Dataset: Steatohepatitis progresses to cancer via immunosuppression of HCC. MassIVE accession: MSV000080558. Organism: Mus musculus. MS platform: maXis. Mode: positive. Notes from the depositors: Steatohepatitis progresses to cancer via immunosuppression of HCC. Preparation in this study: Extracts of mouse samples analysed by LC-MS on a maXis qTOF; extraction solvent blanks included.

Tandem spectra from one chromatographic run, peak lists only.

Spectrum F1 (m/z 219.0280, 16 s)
mzs = np.array([211.9749, 207.9491, 206.0004, 201.0200, 200.9738, 195.0352, 190.9871, 182.9667, 180.0677, 178.0347, 177.0264, 176.0446, 174.0270, 173.9742, 173.0325, 171.0153, 167.0241, 165.0239, 162.0266, 161.0291, 160.0151, 159.0150, 155.0215, 149.0111, 148.0153, 147.0140, 143.0184, 141.0026, 137.0387, 132.0175, 131.0198, 130.0023, 129.0029, 102.0092, 101.0088, 90.9750])
intensities = np.array([5, 5, 5, 8, 14, 10, 8, 9, 4, 5, 41, 5, 5, 5, 26, 5, 5, 13, 6, 35, 9, 42, 10, 11, 31, 100, 24, 10, 12, 4, 16, 11, 69, 5, 8, 4])

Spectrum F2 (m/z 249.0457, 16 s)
mzs = np.array([249.0461, 231.0482, 209.0334, 208.0397, 207.0335, 204.9899, 203.0426, 199.9902, 191.0211, 190.0256, 189.0224, 177.0254, 175.0321, 174.0346, 173.0333, 171.0151, 169.1023, 167.0248, 165.9872, 165.0257, 163.0256, 161.0316, 159.1492, 159.0135, 149.0145, 148.0131, 147.0148, 145.0214, 144.0177, 143.0191, 142.9953, 131.0003, 130.0050, 129.0030, 104.1094, 80.0502])
intensities = np.array([100, 3, 4, 2, 22, 3, 3, 3, 6, 10, 50, 5, 4, 4, 5, 2, 2, 3, 2, 5, 4, 37, 3, 3, 4, 6, 59, 3, 6, 16, 4, 4, 8, 26, 3, 3])

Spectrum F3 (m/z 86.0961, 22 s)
mzs = np.array([86.1166, 86.0965, 86.0584, 85.0286])
intensities = np.array([4, 100, 11, 19])

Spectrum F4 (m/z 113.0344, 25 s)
mzs = np.array([113.0340, 95.0601])
intensities = np.array([100, 22])

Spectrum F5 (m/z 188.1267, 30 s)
mzs = np.array([188.1297, 179.0803, 178.0496, 177.0735, 171.1487, 170.1185, 170.0845, 161.0428, 160.9722, 160.0466, 156.0502, 146.9596, 144.0986, 144.0306, 142.1231, 142.0442, 141.9571, 141.0534, 136.9542, 130.0505, 129.1033, 128.0738, 127.0584, 125.9852, 124.1117, 124.0775, 116.1064, 115.0595, 114.0532, 113.9638, 113.0153, 99.0183, 88.0406, 87.0443, 86.0957, 82.0518])
intensities = np.array([100, 14, 10, 8, 16, 13, 15, 10, 9, 15, 9, 8, 10, 10, 25, 16, 16, 13, 8, 14, 11, 21, 9, 8, 8, 9, 9, 8, 10, 8, 9, 9, 8, 8, 11, 9])

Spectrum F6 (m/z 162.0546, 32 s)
mzs = np.array([162.0555, 157.0784, 153.1006, 150.0219, 145.0122, 144.0646, 143.0367, 127.9743, 120.0778, 119.9745, 118.0372, 117.9779, 116.9914, 116.0696, 116.0290, 115.1297, 103.0405])
intensities = np.array([100, 11, 8, 9, 9, 19, 8, 8, 7, 6, 5, 10, 8, 6, 10, 10, 7])

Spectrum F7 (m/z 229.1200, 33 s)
mzs = np.array([229.1195, 219.0523, 211.1060, 209.9767, 206.0230, 205.9960, 205.0187, 195.0018, 192.0779, 188.0101, 187.1215, 184.1281, 183.1081, 183.0265, 182.1035, 174.0780, 169.0562, 168.1132, 166.0850, 165.1044, 158.9804, 156.0426, 152.8920, 152.0719, 151.1300, 140.1071, 139.0413, 136.0730, 123.0910, 123.0059, 115.0544, 114.0638, 113.0352, 112.0520, 109.0311, 90.0547])
intensities = np.array([100, 19, 18, 15, 11, 16, 11, 11, 13, 14, 19, 10, 16, 11, 14, 16, 13, 10, 12, 10, 12, 19, 12, 12, 16, 14, 12, 14, 11, 11, 13, 22, 31, 19, 16, 19])

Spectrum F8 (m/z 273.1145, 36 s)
mzs = np.array([273.1146, 271.1386, 257.1167, 256.1255, 255.1352, 254.1083, 249.0270, 246.1009, 246.0310, 243.0889, 237.0734, 236.1510, 226.0854, 215.0331, 212.0982, 210.0833, 201.1297, 193.1118, 190.0881, 184.0615, 181.1137, 181.0538, 180.0855, 174.9976, 173.0429, 171.0767, 171.0034, 160.1006, 153.0464, 131.0795, 125.0968, 125.0776, 123.0567, 114.0713, 109.0289, 97.0278])
intensities = np.array([98, 66, 43, 60, 43, 55, 50, 50, 52, 50, 47, 43, 43, 52, 43, 47, 66, 60, 66, 47, 45, 55, 45, 59, 41, 79, 72, 55, 100, 41, 55, 98, 50, 67, 43, 52])

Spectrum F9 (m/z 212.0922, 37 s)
mzs = np.array([212.0943, 203.1091, 198.0773, 196.0619, 195.1252, 193.0766, 192.0538, 189.0438, 188.0053, 183.0596, 182.9931, 179.0411, 175.9881, 171.0516, 168.1211, 166.1040, 164.9791, 156.0798, 147.0648, 138.9800, 136.0397, 132.1037, 124.0812, 123.0199, 116.0410, 113.0696, 110.0700, 110.0035, 94.0639, 84.0442])
intensities = np.array([100, 13, 8, 9, 9, 10, 8, 9, 8, 10, 8, 9, 9, 12, 10, 13, 9, 11, 7, 8, 8, 17, 6, 14, 9, 9, 10, 12, 10, 19])

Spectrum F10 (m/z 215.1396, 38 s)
mzs = np.array([215.1420, 209.9758, 198.1192, 198.0748, 197.0909, 196.0763, 191.0200, 190.9950, 187.0906, 179.1281, 179.0814, 178.0918, 173.1204, 173.0466, 169.0627, 168.0644, 161.0859, 160.1015, 156.9693, 155.0680, 151.0438, 150.9692, 149.0758, 140.0735, 133.0140, 132.9579, 129.9976, 126.0588, 125.0738, 116.0686, 111.0235, 108.0823, 100.0735, 99.0528, 98.0529, 80.0497])
intensities = np.array([100, 9, 6, 16, 15, 10, 7, 7, 12, 9, 18, 10, 9, 9, 19, 6, 10, 10, 11, 10, 9, 10, 9, 11, 11, 6, 12, 8, 7, 19, 8, 7, 6, 7, 8, 7])

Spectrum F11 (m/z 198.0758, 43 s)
mzs = np.array([198.0752, 189.0630, 181.0972, 180.9980, 179.1061, 178.1100, 177.0162, 175.9887, 175.0448, 174.9917, 173.9868, 173.9650, 170.0573, 168.9725, 158.9601, 156.9734, 155.9736, 154.0910, 153.0637, 152.0718, 150.9699, 142.9572, 141.0506, 140.0145, 139.0397, 138.0273, 137.0583, 132.9586, 125.0711, 124.0815, 124.0564, 124.0402, 122.0499, 107.0509, 90.9478, 87.0451])
intensities = np.array([100, 9, 12, 8, 10, 10, 7, 15, 10, 19, 48, 16, 12, 8, 11, 8, 34, 10, 11, 8, 8, 11, 7, 8, 7, 10, 25, 21, 9, 9, 7, 10, 11, 8, 8, 18])

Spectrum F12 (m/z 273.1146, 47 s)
mzs = np.array([271.1355, 258.1324, 258.0624, 254.1042, 253.2092, 239.1082, 238.0591, 238.0034, 237.0710, 232.0525, 231.1509, 226.1202, 212.1339, 211.0734, 199.1091, 197.0885, 184.1103, 174.0755, 174.0392, 172.0782, 166.1006, 163.0561, 162.0542, 158.0783, 153.0651, 145.0741, 140.1070, 135.1118, 128.0775, 122.0606, 121.0658, 121.0239, 106.9771, 99.0068, 95.0840, 83.0645])
intensities = np.array([79, 44, 30, 79, 33, 44, 40, 30, 32, 30, 37, 41, 43, 41, 30, 30, 34, 33, 39, 30, 100, 34, 35, 39, 34, 33, 44, 37, 32, 33, 38, 40, 38, 55, 30, 48])

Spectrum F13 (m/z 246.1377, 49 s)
mzs = np.array([235.0715, 230.1402, 229.1279, 228.0939, 227.0981, 225.1234, 218.0276, 204.1228, 202.1010, 201.1237, 200.1317, 200.0942, 199.1039, 195.0186, 189.0248, 187.1061, 183.0764, 182.0790, 173.0125, 159.1093, 159.0620, 158.0783, 154.0460, 145.0495, 141.1047, 132.0459, 131.0540, 129.1420, 127.0899, 120.0666, 118.0857, 113.0415, 102.0498, 97.0268, 86.0904, 84.0728])
intensities = np.array([54, 77, 57, 80, 100, 48, 40, 40, 43, 63, 55, 46, 45, 52, 40, 48, 72, 42, 48, 43, 57, 48, 43, 48, 45, 45, 69, 54, 40, 40, 51, 40, 89, 43, 43, 46])

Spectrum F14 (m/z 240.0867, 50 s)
mzs = np.array([240.0844, 235.0834, 230.1210, 224.0802, 223.0972, 223.0513, 222.1193, 222.0712, 221.1231, 215.0369, 205.0093, 198.1274, 197.0932, 195.0593, 194.9839, 194.0653, 166.0577, 151.0892, 143.0179, 141.0399, 140.0362, 139.9971, 134.0632, 127.0518, 126.0684, 123.0828, 123.0536, 122.0200, 108.0457, 107.0609, 101.0581, 96.0424, 95.0876, 83.0504, 82.0659, 78.0161])
intensities = np.array([83, 14, 11, 10, 10, 15, 11, 14, 11, 12, 11, 12, 12, 12, 14, 11, 10, 12, 14, 31, 100, 17, 15, 11, 17, 17, 11, 11, 10, 16, 21, 14, 10, 17, 19, 15])

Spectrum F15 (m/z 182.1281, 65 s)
mzs = np.array([182.1277, 177.9722, 175.9817, 167.9856, 166.0507, 165.0324, 164.0820, 164.0726, 163.0947, 162.0957, 160.9252, 159.9694, 159.9361, 158.0690, 150.1110, 148.0404, 141.9582, 139.9612, 139.0484, 138.0902, 136.0817, 133.9670, 131.9747, 115.9779, 113.9649, 112.0858, 111.9701, 97.9672, 95.0599, 95.0422, 86.0954, 84.0779])
intensities = np.array([100, 5, 5, 5, 12, 9, 8, 6, 9, 8, 5, 67, 11, 10, 5, 13, 23, 7, 5, 7, 9, 9, 10, 8, 28, 22, 4, 25, 24, 6, 5, 6])

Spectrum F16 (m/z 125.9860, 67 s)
mzs = np.array([125.9841, 120.9863, 108.9856, 102.9701, 84.9593, 78.9943])
intensities = np.array([21, 12, 8, 13, 100, 8])

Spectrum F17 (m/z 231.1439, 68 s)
mzs = np.array([231.1441, 228.0428, 223.1132, 215.0508, 214.0708, 213.9231, 212.1061, 194.1045, 192.0443, 190.1259, 190.0988, 189.1217, 187.1443, 187.0846, 187.0135, 185.9948, 185.0800, 184.1361, 184.0421, 170.0498, 169.0864, 169.0629, 167.0612, 164.0891, 139.0423, 137.0578, 128.1113, 128.0717, 116.9826, 115.0680, 114.0652, 111.0541, 102.0923, 100.0777, 99.0377, 97.9941])
intensities = np.array([100, 7, 8, 6, 6, 7, 5, 13, 11, 7, 9, 6, 8, 4, 6, 5, 6, 7, 8, 6, 5, 5, 6, 5, 6, 13, 6, 4, 9, 4, 30, 5, 6, 6, 6, 8])

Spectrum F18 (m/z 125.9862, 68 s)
mzs = np.array([102.9720, 96.9924, 84.9599])
intensities = np.array([8, 5, 100])

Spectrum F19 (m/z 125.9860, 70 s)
mzs = np.array([102.9701, 84.9594, 84.9312])
intensities = np.array([9, 100, 5])

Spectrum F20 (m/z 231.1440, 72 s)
mzs = np.array([231.1443, 229.1164, 219.0490, 216.1403, 214.0941, 213.1529, 213.0737, 189.1209, 187.1485, 185.1231, 181.0208, 180.1101, 171.0609, 168.1145, 166.0838, 165.0845, 148.9708, 146.1102, 142.9608, 141.0682, 136.0444, 126.1217, 114.0625, 112.0866, 107.0981, 104.0530, 103.0552, 88.0734, 87.0452])
intensities = np.array([100, 7, 14, 6, 14, 5, 8, 7, 10, 9, 17, 6, 8, 9, 10, 12, 9, 9, 15, 11, 11, 10, 11, 8, 12, 14, 11, 9, 12])

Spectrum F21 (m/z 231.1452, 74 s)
mzs = np.array([231.1487, 218.0652, 214.1111, 212.1114, 208.9515, 197.0285, 195.0763, 194.0982, 190.9631, 189.0733, 186.0503, 185.1264, 184.0952, 184.0535, 177.0378, 169.1147, 166.0567, 157.0818, 150.1253, 137.0591, 128.1070, 128.0354, 121.0801, 118.0872, 117.0599, 114.0922, 114.0674, 98.0298, 86.0951])
intensities = np.array([100, 10, 10, 10, 13, 7, 9, 11, 6, 11, 7, 19, 7, 13, 12, 14, 9, 7, 6, 16, 10, 8, 15, 9, 8, 9, 57, 12, 18])

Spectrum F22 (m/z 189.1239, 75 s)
mzs = np.array([189.1257, 181.0844, 177.0443, 176.0301, 174.0622, 173.1131, 172.0906, 170.0747, 170.0391, 166.0307, 162.0455, 153.0283, 147.0658, 147.0179, 146.0686, 144.1357, 143.1188, 142.9631, 142.0791, 141.9566, 132.8330, 132.1038, 131.9565, 128.0398, 124.0810, 116.0523, 86.0954, 84.0774])
intensities = np.array([74, 15, 20, 13, 15, 6, 15, 11, 15, 9, 9, 16, 10, 16, 16, 8, 100, 11, 8, 20, 7, 33, 22, 13, 9, 9, 19, 14])

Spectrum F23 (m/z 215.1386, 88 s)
mzs = np.array([215.1370, 208.1013, 205.0449, 198.0770, 197.0376, 196.1028, 191.9721, 186.1947, 181.1340, 179.0459, 175.1190, 173.9846, 171.9834, 170.1140, 170.0728, 169.0984, 169.0570, 155.0714, 152.0728, 152.0194, 151.0377, 150.9768, 147.1128, 146.0235, 145.1067, 140.0751, 132.0717, 132.0547, 125.0721, 117.0708, 116.0699, 110.0716, 101.0222, 100.0768, 93.0654, 84.0455])
intensities = np.array([79, 6, 5, 22, 4, 5, 4, 3, 4, 3, 5, 3, 4, 4, 5, 4, 10, 3, 5, 4, 3, 6, 4, 5, 5, 5, 4, 4, 3, 4, 100, 4, 4, 4, 3, 3])

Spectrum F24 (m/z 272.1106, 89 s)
mzs = np.array([272.1086, 270.2196, 255.1301, 254.1041, 254.0670, 252.0827, 236.1408, 236.0775, 235.0756, 226.0768, 225.1522, 198.0378, 197.0922, 195.0970, 189.1166, 187.0882, 177.0678, 167.0992, 167.0777, 162.1069, 154.0479, 147.0932, 143.0438, 136.0384, 133.0647, 132.0663, 130.0863, 129.9402, 128.1091, 123.0666, 120.0795, 116.0724, 112.0798, 98.0968, 86.0947, 84.0772])
intensities = np.array([100, 4, 4, 4, 3, 4, 5, 5, 4, 5, 4, 3, 5, 3, 4, 3, 4, 3, 5, 4, 5, 3, 3, 4, 4, 3, 5, 3, 4, 4, 3, 4, 6, 4, 7, 7])

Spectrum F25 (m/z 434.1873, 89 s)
mzs = np.array([434.1852, 432.1851, 425.8732, 419.2086, 418.1919, 417.6993, 417.1838, 416.1540, 407.1690, 374.1753, 360.1045, 324.1525, 320.0171, 306.1281, 302.1324, 272.1672, 272.1124, 250.1259, 232.1251, 226.1060, 220.1077, 218.0914, 211.0739, 201.0656, 199.1107, 176.0695, 169.0991, 164.0681, 159.0576, 151.0437, 134.0422, 129.1042, 127.0842, 127.0507, 111.0894, 81.0325])
intensities = np.array([100, 8, 4, 4, 6, 4, 5, 4, 6, 3, 5, 4, 3, 5, 3, 4, 7, 5, 6, 4, 6, 5, 3, 5, 4, 3, 9, 5, 5, 4, 3, 5, 5, 5, 4, 3])

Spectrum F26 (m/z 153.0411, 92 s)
mzs = np.array([153.0376, 146.0628, 145.0802, 136.0356, 136.0167, 134.1059, 131.9635, 130.0805, 129.0726, 127.0302, 125.0608, 122.0844, 118.0659, 110.0324, 102.0212])
intensities = np.array([100, 8, 7, 10, 8, 10, 7, 25, 10, 8, 10, 8, 7, 23, 11])

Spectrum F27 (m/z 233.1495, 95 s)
mzs = np.array([233.1512, 226.1403, 223.1300, 215.1377, 214.0734, 214.0091, 213.1185, 207.1153, 201.0772, 197.0887, 190.0522, 189.1342, 188.0380, 187.1419, 187.0936, 185.1118, 182.1278, 182.0616, 180.0777, 163.1198, 154.0685, 153.0714, 147.0435, 138.0625, 137.0579, 135.0918, 133.0605, 132.1008, 131.0490, 127.0299, 120.0808, 114.1026, 113.0648, 97.0261, 96.0474, 81.0344])
intensities = np.array([100, 8, 11, 10, 9, 6, 6, 10, 8, 7, 7, 7, 6, 22, 6, 12, 7, 8, 6, 9, 6, 6, 7, 6, 10, 7, 6, 18, 8, 6, 9, 7, 9, 10, 13, 10])

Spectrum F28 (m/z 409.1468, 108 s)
mzs = np.array([409.1472, 407.2148, 407.1723, 391.1997, 389.1759, 389.1379, 381.1699, 373.1591, 321.1948, 274.1114, 270.1305, 264.1296, 244.0801, 216.0847, 212.0979, 208.1049, 208.0743, 206.1031, 205.0993, 199.1108, 189.0987, 188.0726, 184.0580, 169.0489, 167.0773, 166.0721, 156.0793, 155.0761, 149.0704, 149.0463, 144.0284, 142.0499, 136.0770, 126.0558, 114.0569, 111.0453])
intensities = np.array([73, 9, 10, 4, 5, 6, 4, 6, 4, 4, 4, 5, 10, 7, 5, 4, 4, 6, 7, 4, 4, 4, 4, 5, 9, 100, 4, 4, 5, 6, 4, 5, 5, 4, 6, 4])

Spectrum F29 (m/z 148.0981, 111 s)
mzs = np.array([148.0984, 141.0845, 140.0801, 139.0166, 130.0416, 126.0674, 125.0852, 124.0803, 114.0577, 113.0574, 104.0546, 103.0519, 98.0347, 87.0059])
intensities = np.array([100, 6, 31, 3, 2, 8, 3, 4, 7, 26, 2, 3, 13, 3])

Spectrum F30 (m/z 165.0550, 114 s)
mzs = np.array([165.0548, 162.0378, 158.9769, 156.1146, 152.0809, 149.0883, 144.0740, 144.0166, 144.0014, 143.1108, 142.0977, 141.0970, 137.0575, 137.0426, 127.1157, 124.0467, 123.0427, 121.0864, 121.0671, 120.1088, 120.0814, 120.0321, 96.0426, 82.0746])
intensities = np.array([100, 8, 8, 7, 5, 7, 7, 10, 10, 15, 13, 6, 22, 9, 8, 9, 29, 7, 7, 8, 19, 5, 9, 8])

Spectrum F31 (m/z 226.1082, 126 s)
mzs = np.array([226.1111, 216.0347, 210.0380, 209.1602, 209.0787, 208.1083, 208.0533, 205.1742, 203.1240, 203.0732, 202.0428, 196.1177, 195.1301, 193.1121, 179.1164, 179.0740, 172.0405, 169.0733, 162.0570, 161.0717, 156.0773, 156.0595, 149.0910, 149.0610, 139.1042, 138.0491, 135.0410, 126.0566, 112.0395, 110.0595, 88.0381, 86.0971, 84.9575, 84.0834])
intensities = np.array([100, 7, 7, 8, 7, 8, 18, 7, 7, 8, 7, 9, 8, 8, 11, 7, 8, 8, 18, 9, 7, 7, 10, 7, 7, 10, 6, 11, 15, 9, 12, 12, 7, 8])

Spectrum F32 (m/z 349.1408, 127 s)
mzs = np.array([349.1411, 347.1805, 347.1238, 334.1801, 333.1581, 332.1311, 331.1268, 330.1159, 329.1447, 302.1375, 287.1212, 269.0916, 266.1494, 256.1211, 248.1112, 244.1097, 240.1074, 216.1128, 214.1191, 207.1124, 206.1187, 201.1015, 197.1314, 188.0957, 180.0575, 177.1045, 172.0730, 171.1514, 156.0758, 146.0632, 132.0445, 129.1032, 128.0695, 116.0715, 114.0666, 86.0955])
intensities = np.array([94, 42, 50, 15, 19, 16, 100, 87, 15, 17, 17, 19, 19, 16, 15, 19, 16, 17, 17, 34, 17, 19, 17, 16, 16, 15, 26, 17, 24, 16, 45, 15, 14, 21, 83, 16])

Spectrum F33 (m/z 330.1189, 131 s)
mzs = np.array([330.1219, 328.2222, 328.1736, 328.1337, 313.1682, 313.1168, 311.2950, 310.1766, 287.1064, 282.1619, 272.1472, 264.0909, 252.0992, 244.1065, 225.1230, 222.1449, 215.1373, 213.1582, 207.0924, 201.1207, 190.0500, 184.0741, 173.1278, 173.0777, 169.0788, 146.0562, 145.0623, 140.0716, 136.0871, 132.0452, 120.0809, 118.0794, 116.0693, 114.0678, 107.0486, 86.0973])
intensities = np.array([91, 49, 39, 20, 26, 26, 21, 21, 21, 21, 26, 22, 23, 47, 20, 21, 48, 21, 21, 31, 29, 22, 72, 21, 34, 20, 27, 46, 30, 70, 37, 24, 100, 29, 30, 44])

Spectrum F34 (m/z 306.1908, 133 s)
mzs = np.array([306.1902, 304.1878, 304.1391, 289.1555, 288.1358, 286.1140, 284.1364, 269.1932, 259.1102, 258.1331, 252.1541, 247.1720, 246.1705, 241.1423, 219.1304, 218.0761, 217.1053, 214.1096, 210.1496, 195.1165, 176.1028, 171.1131, 165.0457, 157.1038, 156.0762, 146.0605, 135.1215, 132.1015, 132.0674, 127.0868, 120.0807, 116.0691, 114.0653, 110.0705, 86.0972, 84.0809])
intensities = np.array([100, 18, 32, 13, 15, 19, 12, 13, 11, 23, 13, 13, 32, 11, 17, 12, 12, 15, 29, 11, 13, 12, 12, 11, 20, 13, 14, 13, 11, 14, 28, 18, 15, 14, 21, 33])

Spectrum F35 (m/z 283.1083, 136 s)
mzs = np.array([283.1096, 281.1851, 281.1492, 281.1215, 267.1598, 267.1090, 265.1233, 265.0952, 264.1578, 249.1030, 238.1075, 236.1047, 225.1137, 221.1001, 207.0931, 197.0751, 195.0954, 192.1018, 189.0752, 188.0689, 182.1060, 170.0592, 167.0619, 162.0714, 160.0762, 148.0741, 146.0603, 144.0819, 136.0727, 134.0940, 120.0787, 118.0631, 115.0629, 114.0664, 96.0423, 86.0970])
intensities = np.array([55, 6, 8, 6, 6, 10, 6, 7, 5, 9, 10, 5, 5, 6, 7, 5, 9, 15, 16, 100, 5, 5, 5, 5, 7, 7, 28, 16, 8, 7, 10, 10, 5, 6, 8, 7])

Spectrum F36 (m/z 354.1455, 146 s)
mzs = np.array([354.1420, 352.2197, 352.1687, 352.1134, 337.0909, 335.1612, 310.1522, 309.2203, 294.1490, 293.1314, 281.1302, 275.1142, 272.1520, 271.0882, 263.0938, 260.1616, 255.1170, 249.0987, 225.0897, 221.1120, 217.0734, 205.0874, 202.1216, 181.0967, 180.1012, 163.0855, 156.0772, 153.1035, 152.0708, 150.0595, 144.0633, 134.0617, 130.0671, 114.0565, 86.0963, 84.0782])
intensities = np.array([100, 29, 32, 15, 12, 14, 34, 12, 13, 21, 32, 17, 13, 12, 14, 11, 13, 18, 37, 12, 12, 15, 20, 12, 18, 12, 11, 11, 32, 17, 11, 18, 18, 19, 31, 16])

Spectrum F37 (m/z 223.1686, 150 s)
mzs = np.array([223.1684, 221.0783, 219.0753, 218.0839, 215.0605, 206.1619, 204.0594, 202.1001, 195.0341, 188.9331, 187.1462, 183.0250, 181.1583, 179.0586, 178.0773, 177.0846, 176.1085, 176.0695, 175.0371, 167.1066, 162.0551, 153.0074, 149.0941, 141.9560, 139.0218, 137.0645, 131.0838, 125.0987, 123.1173, 121.0241, 111.0831, 106.0501, 95.0851, 84.0819, 81.0673, 79.0527])
intensities = np.array([100, 7, 7, 6, 7, 7, 9, 8, 8, 8, 10, 7, 11, 6, 6, 8, 7, 6, 6, 6, 5, 6, 6, 6, 6, 6, 7, 7, 18, 6, 10, 6, 18, 6, 6, 5])

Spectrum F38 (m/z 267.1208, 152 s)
mzs = np.array([267.1221, 257.1420, 249.1194, 248.1329, 245.1364, 244.1486, 243.1496, 234.1007, 229.1330, 227.0955, 220.1324, 215.0776, 209.0320, 202.1320, 195.1139, 195.0507, 190.0501, 189.1229, 187.1533, 177.1377, 177.0544, 176.1031, 176.0698, 166.0887, 162.1274, 152.0560, 147.0494, 146.0978, 138.0560, 136.0632, 129.1395, 122.0566, 121.0655, 120.0510, 107.0468, 86.0942])
intensities = np.array([100, 9, 14, 5, 6, 10, 6, 8, 8, 5, 7, 6, 6, 8, 6, 13, 5, 5, 6, 6, 6, 5, 6, 6, 6, 8, 7, 5, 5, 7, 6, 6, 10, 5, 5, 8])

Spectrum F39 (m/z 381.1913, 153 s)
mzs = np.array([381.1935, 379.2792, 379.2089, 379.1350, 364.2214, 363.1799, 362.2112, 362.1404, 361.1555, 361.1052, 346.1701, 317.1758, 296.1988, 273.1931, 272.1653, 271.1704, 269.1599, 264.1206, 257.1222, 255.1741, 254.1819, 253.1664, 245.1314, 225.1590, 223.1176, 215.1355, 197.1036, 196.1167, 173.0983, 173.0586, 171.1155, 163.0441, 152.0565, 147.0814, 136.0762, 116.0716])
intensities = np.array([100, 22, 60, 24, 23, 69, 20, 24, 41, 22, 20, 41, 22, 31, 21, 39, 28, 20, 21, 25, 31, 20, 21, 21, 24, 20, 20, 26, 28, 20, 21, 25, 44, 22, 31, 54])

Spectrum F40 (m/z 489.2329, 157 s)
mzs = np.array([489.2328, 487.2712, 487.2121, 486.2470, 486.2139, 475.1490, 472.5189, 472.2299, 471.2267, 471.1978, 470.1873, 429.1964, 389.2128, 383.1906, 381.1775, 354.1656, 299.1747, 297.1164, 265.0989, 261.1093, 260.1376, 255.0988, 226.1128, 219.0708, 205.1161, 195.0777, 191.0687, 177.0540, 171.0907, 165.0926, 154.0590, 132.1046, 116.0667, 114.0653, 100.0502, 86.0981])
intensities = np.array([100, 5, 9, 5, 7, 6, 3, 5, 4, 4, 5, 3, 4, 5, 4, 4, 4, 9, 7, 3, 4, 7, 3, 4, 6, 4, 4, 3, 5, 4, 6, 4, 4, 6, 4, 5])
